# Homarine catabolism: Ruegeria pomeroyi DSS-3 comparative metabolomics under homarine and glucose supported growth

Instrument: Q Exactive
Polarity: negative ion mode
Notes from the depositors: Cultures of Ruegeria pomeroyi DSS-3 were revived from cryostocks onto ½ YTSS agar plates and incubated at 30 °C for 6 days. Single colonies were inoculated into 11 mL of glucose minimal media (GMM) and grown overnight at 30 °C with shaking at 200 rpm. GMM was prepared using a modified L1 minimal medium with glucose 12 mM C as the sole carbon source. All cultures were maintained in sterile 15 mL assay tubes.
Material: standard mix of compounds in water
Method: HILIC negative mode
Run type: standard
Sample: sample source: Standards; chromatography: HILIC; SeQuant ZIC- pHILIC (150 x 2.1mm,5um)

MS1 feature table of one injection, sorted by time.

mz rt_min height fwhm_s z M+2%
68.9945 0.99 4.9e4 14 - -
61.0270 1.02 4.6e4 26 - -
131.0353 1.04 1.9e5 16 - -
66.0085 1.04 1.4e5 4 - -
67.0289 1.04 7.2e4 11 - -
98.0348 1.04 5.2e4 10 - -
187.0617 1.04 4.9e4 15 - -
204.9127 1.04 3.9e4 33 - -
84.0272 1.04 3.8e4 26 - -
61.0167 1.10 9.4e4 7 - -
116.0243 1.10 4.9e4 34 - -
133.0397 1.10 4.6e4 25 - -
184.0620 1.10 4.4e4 32 - -
146.0714 1.12 7.8e4 12 - -
94.0286 1.14 4.6e4 26 - -
72.9919 1.14 4.4e4 37 - -
61.0267 1.14 3.8e4 8 - -
164.0344 1.14 3.8e4 12 - -
216.0885 1.14 3.8e4 10 - -
228.9315 1.17 4.9e4 43 - -
161.0460 1.17 4.5e4 22 - -
150.0664 1.20 1.7e5 7 - -
269.2123 1.20 4.0e4 11 - -
148.0619 1.20 3.7e4 12 - -
76.9868 1.22 2.4e5 4 - -
110.0348 1.22 2.0e5 21 - -
67.0289 1.22 6.8e4 17 - -
150.0299 1.22 4.3e4 44 - -
165.0401 1.25 1.1e5 13 - -
313.0784 1.25 5.6e4 11 - -
226.9708 1.25 5.2e4 14 - -
96.9836 1.25 4.2e4 13 - -
68.9945 1.25 3.7e4 6 - -
138.0298 1.28 5.2e4 35 - -
173.0460 1.28 5.2e4 13 - -
160.0508 1.28 5.0e4 41 - -
174.0776 1.28 4.3e4 20 - -
100.0392 1.30 1.0e5 97 - -
189.0775 1.30 9.5e4 15 - -
146.0350 1.30 5.1e4 34 - -
135.0554 1.30 4.5e4 14 - -
210.0782 1.30 4.0e4 25 - -
110.0429 1.30 3.8e4 23 - -
61.0169 1.31 1.3e5 10 - -
119.0239 1.31 4.8e4 15 - -
239.0671 1.33 2.3e5 10 - -
251.0958 1.33 8.0e4 8 - -
103.0388 1.33 4.9e4 9 - -
100.9449 1.35 1.7e5 95 - -
101.0595 1.35 1.4e5 23 - -
221.1543 1.35 1.1e5 99 - -
108.0555 1.35 9.8e4 18 - -
177.0773 1.35 9.7e4 7 - -
198.0779 1.35 7.9e4 14 - -
297.2434 1.35 4.7e4 44 - -
84.9895 1.35 4.4e4 24 - -
133.0590 1.35 4.4e4 20 - -
265.1482 1.35 3.9e4 16 - -
108.0385 1.35 3.9e4 10 - -
200.0937 1.36 5.3e4 14 - -
164.0821 1.36 4.7e4 27 - -
151.0616 1.36 4.2e4 6 - -
294.1794 1.38 4.9e4 30 - -
248.0798 1.39 5.4e4 78 - -
226.9651 1.41 3.9e4 8 - -
245.0123 1.44 5.6e4 8 - -
257.2393 1.44 4.6e4 14 - -
271.2277 1.44 3.9e4 6 - -
223.0278 1.46 6.3e4 24 - -
239.0594 1.48 1.5e5 17 - -
185.1540 1.48 4.2e4 15 - -
80.9156 1.48 3.7e4 10 - -
171.1382 1.51 1.4e5 16 - -
117.0181 1.51 1.2e5 67 - -
95.9749 1.51 4.2e4 32 - -
206.1625 1.52 4.8e4 78 - -
115.0057 1.52 4.3e4 30 - -
100.0028 1.52 4.2e4 34 - -
235.1211 1.54 2.0e5 403 - -
98.0347 1.54 4.6e4 30 - -
61.0036 1.56 5.4e4 19 - -
97.0395 1.57 1.0e5 19 - -
154.9464 1.57 6.4e4 43 - -
299.0263 1.57 6.2e4 12 - -
140.0456 1.57 4.2e4 10 - -
141.0004 1.59 6.8e4 52 - -
200.0937 1.59 3.7e4 6 - -
61.0165 1.61 1.2e5 8 - -
214.9782 1.62 3.9e4 4 - -
157.0861 1.62 3.8e4 20 - -
143.1068 1.64 2.3e5 14 - -
122.0348 1.64 1.3e5 14 - -
146.0714 1.64 9.7e4 10 - -
190.0727 1.64 5.6e4 10 - -
135.0302 1.64 4.5e4 36 - -
216.0886 1.64 4.0e4 12 - -
171.0667 1.65 1.8e5 5 - -
149.0086 1.65 1.0e5 9 - -
166.0396 1.65 8.2e4 11 - -
85.0395 1.65 5.8e4 47 - -
138.0298 1.65 5.5e4 15 - -
107.0370 1.65 5.1e4 53 - -
94.0286 1.65 4.7e4 5 - -
151.0615 1.65 4.6e4 12 - -
116.0342 1.65 3.9e4 13 - -
80.9156 1.65 3.9e4 9 - -
214.0811 1.67 1.3e5 20 - -
226.9550 1.67 4.6e4 7 - -
272.8833 1.67 4.6e4 22 - -
153.0184 1.68 1.2e5 9 - -
129.0910 1.73 1.4e5 15 - -
61.0164 1.75 7.3e4 9 - -
160.0507 1.75 5.3e4 7 - -
206.1625 1.75 4.3e4 32 - -
170.9960 1.76 4.6e4 40 - -
84.0191 1.76 4.3e4 21 - -
61.0258 1.78 5.2e4 14 - -
173.0823 1.79 9.9e4 25 - -
121.0508 1.81 2.7e5 5 - -
147.0837 1.81 2.3e5 11 - -
147.0666 1.81 1.7e5 6 - -
76.9868 1.81 1.3e5 6 - -
93.0082 1.81 1.1e5 17 - -
69.0081 1.81 1.1e5 6 - -
161.0824 1.81 7.4e4 14 - -
135.0552 1.81 5.8e4 7 - -
61.0129 1.81 5.5e4 9 - -
165.0773 1.81 5.4e4 76 - -
61.0040 1.81 5.2e4 8 - -
228.0697 1.81 4.1e4 6 - -
120.0556 1.83 2.7e5 5 - -
133.0508 1.83 2.3e5 5 - -
105.0446 1.83 2.2e5 10 - -
148.0506 1.83 1.9e5 6 - -
131.0353 1.83 1.6e5 8 - -
171.0668 1.83 1.5e5 6 - -
107.0239 1.83 1.5e5 10 - -
186.0777 1.83 1.4e5 5 - -
96.0554 1.83 1.1e5 14 - -
90.0085 1.83 9.7e4 5 - -
177.0773 1.83 9.5e4 6 - -
76.0027 1.83 7.7e4 6 - -
67.0289 1.83 7.6e4 19 - -
119.0602 1.83 6.9e4 14 - -
189.0774 1.83 6.6e4 17 - -
161.0459 1.83 6.1e4 16 - -
173.0459 1.83 5.8e4 17 - -
202.0727 1.83 5.7e4 5 - -
162.0777 1.83 5.7e4 22 - -
164.0456 1.83 5.1e4 34 - -
536.2665 1.84 2.2e5 14 - -
174.0776 1.84 5.7e4 7 - -
202.9594 1.86 2.4e5 6 - -
517.2826 1.86 1.7e5 12 - -
61.0167 1.86 1.3e5 9 - -
226.9482 1.86 6.9e4 5 - -
157.0860 1.86 5.8e4 13 - -
225.0071 1.87 9.7e4 9 - -
226.9448 1.90 5.5e4 8 - -
134.8936 1.90 4.5e4 21 - -
136.0506 1.92 2.8e5 4 - -
163.0615 1.92 2.6e5 4 - -
130.0400 1.92 2.4e5 4 - -
159.0666 1.92 2.4e5 4 - -
123.0552 1.92 2.4e5 14 - -
134.0349 1.92 2.3e5 21 - -
157.0509 1.92 2.1e5 4 - -
66.0085 1.92 2.0e5 4 - -
122.0348 1.92 1.9e5 4 - -
95.0238 1.92 1.5e5 10 - -
175.0618 1.92 1.4e5 4 - -
108.0191 1.92 1.3e5 13 - -
125.0345 1.92 1.2e5 10 - -
134.0713 1.92 1.1e5 5 - -
149.0458 1.92 1.1e5 6 - -
144.0557 1.92 1.1e5 21 - -
135.0665 1.92 1.0e5 5 - -
108.0555 1.92 9.8e4 16 - -
121.0396 1.92 9.2e4 25 - -
172.0619 1.92 8.1e4 3 - -
133.0396 1.92 7.4e4 9 - -
185.0823 1.92 6.1e4 10 - -
173.0459 1.92 4.6e4 11 - -
537.2696 1.93 7.0e4 22 - -
110.0429 1.93 5.9e4 10 - -
135.0302 1.93 4.8e4 16 - -
133.0590 1.93 4.4e4 8 - -
269.2486 1.93 3.8e4 24 - -
285.2707 1.95 5.4e4 24 - -
337.3304 1.95 4.2e4 37 - -
165.0190 1.95 3.8e4 31 - -
149.0598 1.96 6.3e4 9 - -
123.0188 1.96 5.7e4 10 - -
121.0031 1.96 3.8e4 17 - -
61.0164 1.98 8.3e4 8 - -
339.1998 1.98 4.5e4 21 - -
265.1573 1.98 4.5e4 31 - -
77.9683 1.98 4.2e4 8 - -
105.0446 2.00 2.3e5 13 - -
118.0399 2.00 1.7e5 8 - -
